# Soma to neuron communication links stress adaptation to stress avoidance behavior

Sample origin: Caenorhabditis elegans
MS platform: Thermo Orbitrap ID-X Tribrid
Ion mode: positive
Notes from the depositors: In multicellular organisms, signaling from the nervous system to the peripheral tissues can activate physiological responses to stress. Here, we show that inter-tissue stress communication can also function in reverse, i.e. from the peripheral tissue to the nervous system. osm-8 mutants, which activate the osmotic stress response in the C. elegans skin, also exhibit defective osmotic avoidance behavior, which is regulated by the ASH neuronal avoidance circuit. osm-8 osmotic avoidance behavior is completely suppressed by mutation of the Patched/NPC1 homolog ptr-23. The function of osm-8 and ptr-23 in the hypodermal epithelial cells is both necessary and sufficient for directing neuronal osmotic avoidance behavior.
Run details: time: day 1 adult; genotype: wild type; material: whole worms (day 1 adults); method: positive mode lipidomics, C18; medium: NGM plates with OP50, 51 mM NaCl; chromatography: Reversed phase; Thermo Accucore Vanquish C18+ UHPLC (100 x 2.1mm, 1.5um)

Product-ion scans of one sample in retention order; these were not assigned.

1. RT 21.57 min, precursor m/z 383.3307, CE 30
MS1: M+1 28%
strong (>30%): 383.3313
medium (5-30%): 75.0688 88.1119 216.1438 326.3220

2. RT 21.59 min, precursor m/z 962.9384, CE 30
strong (>30%): 102.1274
medium (5-30%): 103.1312 105.9008 109.1016 206.9801 360.2929 596.0661 648.6015 649.6046 662.6222 663.6182

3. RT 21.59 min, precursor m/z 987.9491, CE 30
strong (>30%): 660.6030 687.6385 688.6371
medium (5-30%): 134.8868 286.0836 320.7121 524.3566

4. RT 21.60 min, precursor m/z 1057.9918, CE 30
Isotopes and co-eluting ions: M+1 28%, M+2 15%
strong (>30%): 137.7462 188.2339 204.4731 267.9197

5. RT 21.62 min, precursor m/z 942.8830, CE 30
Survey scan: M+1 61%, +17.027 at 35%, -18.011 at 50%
strong (>30%): 98.5457 617.5781 907.2798

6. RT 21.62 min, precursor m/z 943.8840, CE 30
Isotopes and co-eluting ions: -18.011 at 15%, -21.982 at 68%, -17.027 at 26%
strong (>30%): 631.5677
medium (5-30%): 109.1006 118.0765 123.1174 260.1920 603.5309 617.5529 645.5739 661.6073

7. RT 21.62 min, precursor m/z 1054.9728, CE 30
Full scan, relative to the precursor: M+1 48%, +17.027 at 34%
strong (>30%): 137.9390 180.4857 822.3795

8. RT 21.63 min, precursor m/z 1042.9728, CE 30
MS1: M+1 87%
strong (>30%): 114.7792 137.8535 205.1489 836.4012

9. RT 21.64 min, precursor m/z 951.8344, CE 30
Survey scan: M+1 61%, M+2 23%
strong (>30%): 951.8334
weak (<5%): 109.1011 110.9856 165.0493 593.5406 639.5274 647.5912 655.5709 661.6145 669.5793 683.5833

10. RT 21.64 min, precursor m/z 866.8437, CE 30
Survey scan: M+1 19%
strong (>30%): 109.1007 566.5574 567.5626 578.5297 579.5322 592.5735 593.5715
medium (5-30%): 95.0858 200.8742 545.1802

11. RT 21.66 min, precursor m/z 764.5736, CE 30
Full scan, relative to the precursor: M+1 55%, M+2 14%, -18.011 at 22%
strong (>30%): 102.1274
weak (<5%): 88.7956 109.0327 204.3368 209.2725 213.4307 323.5507 539.0771

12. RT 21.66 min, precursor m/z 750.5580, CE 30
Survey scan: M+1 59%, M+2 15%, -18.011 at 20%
strong (>30%): 88.1119
weak (<5%): 160.1241 316.8746 462.6640

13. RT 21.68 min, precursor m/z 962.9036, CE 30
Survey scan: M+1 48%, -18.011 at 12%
strong (>30%): 100.8846 102.1278 109.1012 121.1014 620.5604 648.6068 649.5986 650.6010 651.6090 663.6187 664.6270 665.6268 761.8979 929.8480

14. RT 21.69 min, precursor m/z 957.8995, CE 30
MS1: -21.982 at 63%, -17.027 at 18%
strong (>30%): 100.9361 302.7586 645.5842 775.1015

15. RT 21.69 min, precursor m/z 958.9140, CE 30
strong (>30%): 617.5522 645.5805 659.6024 661.6094
medium (5-30%): 123.1174 162.0594 172.9571 353.8066 388.0504 391.9404 601.5150

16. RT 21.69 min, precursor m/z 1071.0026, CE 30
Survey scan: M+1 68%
strong (>30%): 190.7287 263.8001 422.5679 670.8762

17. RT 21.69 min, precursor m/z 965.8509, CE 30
strong (>30%): 965.8503
weak (<5%): 639.5309 647.5939 661.6063 669.5840

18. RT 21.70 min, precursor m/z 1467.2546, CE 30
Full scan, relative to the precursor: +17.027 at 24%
strong (>30%): 532.1514 549.4890 561.4888 575.5032 589.5239 670.1031 727.6364

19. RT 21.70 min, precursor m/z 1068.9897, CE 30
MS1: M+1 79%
strong (>30%): 131.5012 146.2627 171.0669 323.3341 526.8928

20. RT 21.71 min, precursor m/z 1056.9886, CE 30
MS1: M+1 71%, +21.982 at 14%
strong (>30%): 122.0411 161.2033 224.9321 343.2262 476.0512 732.0808

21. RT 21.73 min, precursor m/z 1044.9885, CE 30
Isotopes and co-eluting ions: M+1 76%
strong (>30%): 211.0073 533.5188 888.5792 1001.2794

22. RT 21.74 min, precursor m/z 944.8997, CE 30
strong (>30%): 631.5654
medium (5-30%): 109.1011 111.1173 123.1174 149.1331 168.1884 173.7884 279.2699 483.9852 609.3539 617.5529 632.5730 645.5856 710.9227

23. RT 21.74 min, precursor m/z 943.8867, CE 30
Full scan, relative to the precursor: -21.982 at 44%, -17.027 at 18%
strong (>30%): 457.8915 560.0361 599.5756 631.5630

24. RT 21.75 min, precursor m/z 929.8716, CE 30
strong (>30%): 617.5573 631.5659
medium (5-30%): 97.1009 123.1180 929.8813

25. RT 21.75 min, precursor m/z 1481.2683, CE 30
strong (>30%): 575.4997 589.5211 603.5308 650.7424 1181.9982 1195.9891
medium (5-30%): 281.2773

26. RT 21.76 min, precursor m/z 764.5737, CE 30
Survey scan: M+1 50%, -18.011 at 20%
strong (>30%): 102.1274
weak (<5%): 80.9462 87.9932 147.0948 219.7651 413.6751 552.4019

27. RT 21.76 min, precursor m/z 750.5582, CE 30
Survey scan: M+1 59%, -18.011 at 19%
strong (>30%): 88.1119
weak (<5%): 94.7039 107.9385 112.1656 198.5536 201.5349 426.4718

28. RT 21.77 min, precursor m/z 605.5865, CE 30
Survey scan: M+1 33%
strong (>30%): 71.0852 85.1011 88.1117 118.9642 250.7233

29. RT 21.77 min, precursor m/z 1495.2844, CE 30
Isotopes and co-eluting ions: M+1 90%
strong (>30%): 383.0229 452.9280 564.5015 589.5197 590.5214 603.5305 604.5367 946.2851 1168.0776 1197.0044

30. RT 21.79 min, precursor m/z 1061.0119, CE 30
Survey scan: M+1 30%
strong (>30%): 154.8569 278.9421 427.5173 443.9160

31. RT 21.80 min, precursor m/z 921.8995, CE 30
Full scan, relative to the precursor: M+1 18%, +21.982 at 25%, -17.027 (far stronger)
strong (>30%): 109.1009 123.1166 565.5152 579.5334 593.5547 607.5698 621.5818 635.5978 649.6168
medium (5-30%): 212.1142 615.6500

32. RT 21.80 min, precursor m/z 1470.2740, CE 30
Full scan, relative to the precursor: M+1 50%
strong (>30%): 247.9589 1228.6418 1252.9349 1418.2487

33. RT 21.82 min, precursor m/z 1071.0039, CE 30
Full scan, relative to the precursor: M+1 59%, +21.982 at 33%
strong (>30%): 118.2608 153.3006 325.4977 570.0652 614.7650

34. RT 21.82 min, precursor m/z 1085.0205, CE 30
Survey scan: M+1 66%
strong (>30%): 161.8419 264.8891 288.8923 633.1663 999.5295

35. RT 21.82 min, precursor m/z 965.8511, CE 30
strong (>30%): 109.1007 110.1056 111.1170 123.1170 190.9985 606.5576 607.5582 663.6176 664.6325 665.6321 666.6362 677.6375 678.6415 965.8583

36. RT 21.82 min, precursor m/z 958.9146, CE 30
strong (>30%): 617.5493 645.5812 659.5963 661.6202
medium (5-30%): 105.1053 369.0133 621.7612

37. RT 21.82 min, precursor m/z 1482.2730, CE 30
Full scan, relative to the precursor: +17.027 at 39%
strong (>30%): 221.8576 577.5175 1104.9979 1199.0096 1235.1434

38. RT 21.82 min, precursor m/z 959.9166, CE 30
strong (>30%): 575.5037 603.5336 647.5971 675.6296
medium (5-30%): 109.1014 179.9138 453.0683 631.5728 646.5922 865.2125

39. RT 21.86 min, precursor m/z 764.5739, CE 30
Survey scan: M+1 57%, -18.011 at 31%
strong (>30%): 102.1275
weak (<5%): 89.4090 100.7952 112.1476 143.7626

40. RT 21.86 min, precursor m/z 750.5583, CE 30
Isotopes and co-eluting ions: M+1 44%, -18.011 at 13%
strong (>30%): 88.1119
weak (<5%): 244.1316 424.8573 456.7629

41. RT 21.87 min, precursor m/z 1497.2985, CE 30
strong (>30%): 316.7174 491.6640 554.2880 577.5191

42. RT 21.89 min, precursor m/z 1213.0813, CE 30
strong (>30%): 135.1170 149.1319 230.9796 549.4896 893.7228 1134.9219

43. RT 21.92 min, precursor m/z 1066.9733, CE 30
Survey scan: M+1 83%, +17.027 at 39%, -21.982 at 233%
strong (>30%): 206.9285 273.7531 413.7401 745.6973

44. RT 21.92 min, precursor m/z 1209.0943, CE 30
strong (>30%): 190.8047 213.9808 260.0542 531.9742 1092.1713

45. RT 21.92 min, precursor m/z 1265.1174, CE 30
strong (>30%): 207.4787 252.5685 273.7530 340.2013 435.7004

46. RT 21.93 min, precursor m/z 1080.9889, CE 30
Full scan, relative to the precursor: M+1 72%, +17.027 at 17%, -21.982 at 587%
strong (>30%): 122.3912 210.3232 315.3069

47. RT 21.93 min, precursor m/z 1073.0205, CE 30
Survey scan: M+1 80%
strong (>30%): 115.3104 126.4147 134.2865 229.3436 287.1887

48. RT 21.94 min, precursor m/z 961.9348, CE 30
strong (>30%): 109.1007 123.1174 146.8084 161.8713 604.5410 605.5560 619.5668 647.5981 648.5989 661.6146 662.6168 676.6387 677.6375

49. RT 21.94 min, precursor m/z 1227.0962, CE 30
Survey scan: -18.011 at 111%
strong (>30%): 163.1468 184.4063 221.6901 261.4955 500.2290 910.2805

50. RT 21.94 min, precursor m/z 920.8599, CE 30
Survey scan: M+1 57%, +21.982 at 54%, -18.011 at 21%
strong (>30%): 607.5754 619.5616 635.5974 656.6223

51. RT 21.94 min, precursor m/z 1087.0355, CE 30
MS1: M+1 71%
strong (>30%): 162.0146 262.2942 694.8802 776.6790 791.9787 927.9113

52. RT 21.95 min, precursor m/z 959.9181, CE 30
strong (>30%): 123.1177 162.1633 190.7715 247.3126 531.9926 564.8888 646.5836 647.5942 820.5256

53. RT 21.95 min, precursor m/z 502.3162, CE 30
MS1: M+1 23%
strong (>30%): 88.1118
medium (5-30%): 56.6773 58.7398 76.5720 89.1460 146.5122 169.7525 341.7262

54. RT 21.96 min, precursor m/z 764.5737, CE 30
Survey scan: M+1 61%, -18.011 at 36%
strong (>30%): 102.1275
weak (<5%): 123.0402 133.0917 166.9574 282.3155

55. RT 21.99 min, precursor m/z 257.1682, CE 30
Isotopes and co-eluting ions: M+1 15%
strong (>30%): 257.1678
medium (5-30%): 59.0601 73.9522 90.0851 110.8844

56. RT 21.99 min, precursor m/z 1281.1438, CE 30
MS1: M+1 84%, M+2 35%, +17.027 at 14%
strong (>30%): 162.2960 212.2220

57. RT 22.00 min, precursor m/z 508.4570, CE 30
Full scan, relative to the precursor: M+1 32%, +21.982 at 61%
strong (>30%): 88.1120 96.9798 102.1279 238.9819 329.9261

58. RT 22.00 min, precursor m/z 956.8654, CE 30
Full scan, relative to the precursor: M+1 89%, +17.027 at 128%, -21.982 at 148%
strong (>30%): 476.0731 508.5491

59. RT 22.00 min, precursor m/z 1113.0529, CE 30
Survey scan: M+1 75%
strong (>30%): 176.8117 458.7164 547.8843

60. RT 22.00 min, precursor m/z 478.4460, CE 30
strong (>30%): 88.1119
weak (<5%): 89.1152

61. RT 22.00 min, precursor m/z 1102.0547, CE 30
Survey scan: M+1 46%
strong (>30%): 222.1515 229.9079 253.2372 258.8586 408.3436 971.0592 990.5917

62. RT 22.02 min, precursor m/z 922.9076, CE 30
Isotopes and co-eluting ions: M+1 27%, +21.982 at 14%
strong (>30%): 119.8436 119.8692 896.8192

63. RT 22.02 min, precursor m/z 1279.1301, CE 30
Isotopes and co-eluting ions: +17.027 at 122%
strong (>30%): 142.7359 187.5282 271.8042 603.3282 916.5716

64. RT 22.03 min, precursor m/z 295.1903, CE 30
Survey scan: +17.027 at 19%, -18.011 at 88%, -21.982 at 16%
strong (>30%): 73.4561 73.5289 77.7781 110.6687 228.4552

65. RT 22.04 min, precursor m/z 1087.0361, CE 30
strong (>30%): 123.1994 133.8515

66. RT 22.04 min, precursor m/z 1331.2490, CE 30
strong (>30%): 149.1325 161.1319 163.1491 406.4352 608.3630 1004.1418

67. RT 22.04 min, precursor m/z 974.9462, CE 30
strong (>30%): 305.0794 321.9514 502.4954 603.5319 636.9449 846.6315 944.4078

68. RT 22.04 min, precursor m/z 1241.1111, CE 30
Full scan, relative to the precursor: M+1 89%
strong (>30%): 135.1171 149.1324 173.1343 538.2711 577.5184 623.9095 688.2921

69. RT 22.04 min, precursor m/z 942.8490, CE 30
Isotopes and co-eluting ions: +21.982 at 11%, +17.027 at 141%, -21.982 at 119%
strong (>30%): 122.6291 141.3960 227.0470 399.1547 412.8910

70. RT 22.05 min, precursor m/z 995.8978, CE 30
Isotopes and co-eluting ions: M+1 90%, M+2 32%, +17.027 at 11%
strong (>30%): 995.9008
medium (5-30%): 121.9954

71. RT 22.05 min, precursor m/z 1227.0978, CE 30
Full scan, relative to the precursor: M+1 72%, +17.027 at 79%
strong (>30%): 181.2777 289.6853 360.5191 688.8949

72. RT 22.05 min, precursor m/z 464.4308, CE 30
strong (>30%): 74.0963
medium (5-30%): 88.1117
weak (<5%): 139.7692 141.2044 211.7369

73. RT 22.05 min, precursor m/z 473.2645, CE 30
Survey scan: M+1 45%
strong (>30%): 58.0460 59.0602 67.8836 81.9104 102.1277 467.8465

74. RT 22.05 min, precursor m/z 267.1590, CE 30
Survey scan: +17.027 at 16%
strong (>30%): 53.5545 57.3122 63.7278 66.1096 85.5642 97.8221 102.1279 122.7123 161.8014

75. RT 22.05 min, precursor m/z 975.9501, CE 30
strong (>30%): 123.0279 177.9522 336.9305 344.4124 619.5751 662.6208 691.6533

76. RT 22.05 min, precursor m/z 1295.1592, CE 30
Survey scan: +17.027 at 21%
strong (>30%): 230.0832 343.5021 408.3076 666.0994

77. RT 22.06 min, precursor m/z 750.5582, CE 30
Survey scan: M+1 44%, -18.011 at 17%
strong (>30%): 88.1119
weak (<5%): 320.7125 376.8884

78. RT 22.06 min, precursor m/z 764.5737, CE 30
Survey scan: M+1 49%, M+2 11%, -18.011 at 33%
strong (>30%): 102.1274
weak (<5%): 139.9327 158.0578 254.9707 325.3615 540.1068 722.3156

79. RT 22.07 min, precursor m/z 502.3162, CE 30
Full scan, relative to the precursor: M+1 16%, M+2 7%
strong (>30%): 88.1119
medium (5-30%): 61.3007 63.6505 128.3400 392.1646

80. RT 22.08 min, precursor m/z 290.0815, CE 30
strong (>30%): 67.0949 169.9666 187.9775 205.9867
medium (5-30%): 198.0204

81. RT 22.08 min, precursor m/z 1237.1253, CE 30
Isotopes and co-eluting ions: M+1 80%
strong (>30%): 419.9279 1132.6362

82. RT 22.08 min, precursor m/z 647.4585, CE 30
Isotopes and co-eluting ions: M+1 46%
strong (>30%): 647.4565
medium (5-30%): 104.1206 140.0316 355.8779 563.3900

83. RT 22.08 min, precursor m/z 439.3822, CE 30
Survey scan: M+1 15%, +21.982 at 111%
strong (>30%): 116.4415 126.2508 127.3015 269.4178

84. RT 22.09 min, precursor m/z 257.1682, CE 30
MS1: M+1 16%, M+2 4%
strong (>30%): 257.1683
medium (5-30%): 71.3027 95.4627 150.1489 156.5610 208.5448

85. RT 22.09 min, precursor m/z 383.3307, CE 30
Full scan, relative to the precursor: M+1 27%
strong (>30%): 383.3324
medium (5-30%): 88.8126 102.0616 234.6077 262.2808

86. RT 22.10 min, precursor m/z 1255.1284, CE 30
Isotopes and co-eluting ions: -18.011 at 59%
strong (>30%): 149.1328 163.0292 262.4945 690.6569

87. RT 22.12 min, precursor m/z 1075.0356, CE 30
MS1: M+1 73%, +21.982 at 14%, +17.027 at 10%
strong (>30%): 128.7869 223.3797 433.4583

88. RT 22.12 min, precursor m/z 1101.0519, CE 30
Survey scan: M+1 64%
strong (>30%): 162.0339 189.9383 275.8473 696.7798

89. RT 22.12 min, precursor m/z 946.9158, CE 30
strong (>30%): 153.1810 393.2856 661.6118 851.5260

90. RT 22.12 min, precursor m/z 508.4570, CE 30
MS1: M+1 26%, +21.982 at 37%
strong (>30%): 88.1121 395.7854
medium (5-30%): 135.9120 391.3548

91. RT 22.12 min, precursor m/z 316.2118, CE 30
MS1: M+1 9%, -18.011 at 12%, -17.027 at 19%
strong (>30%): 50.0797 69.0870 88.1119 155.1956 248.1180 316.2151
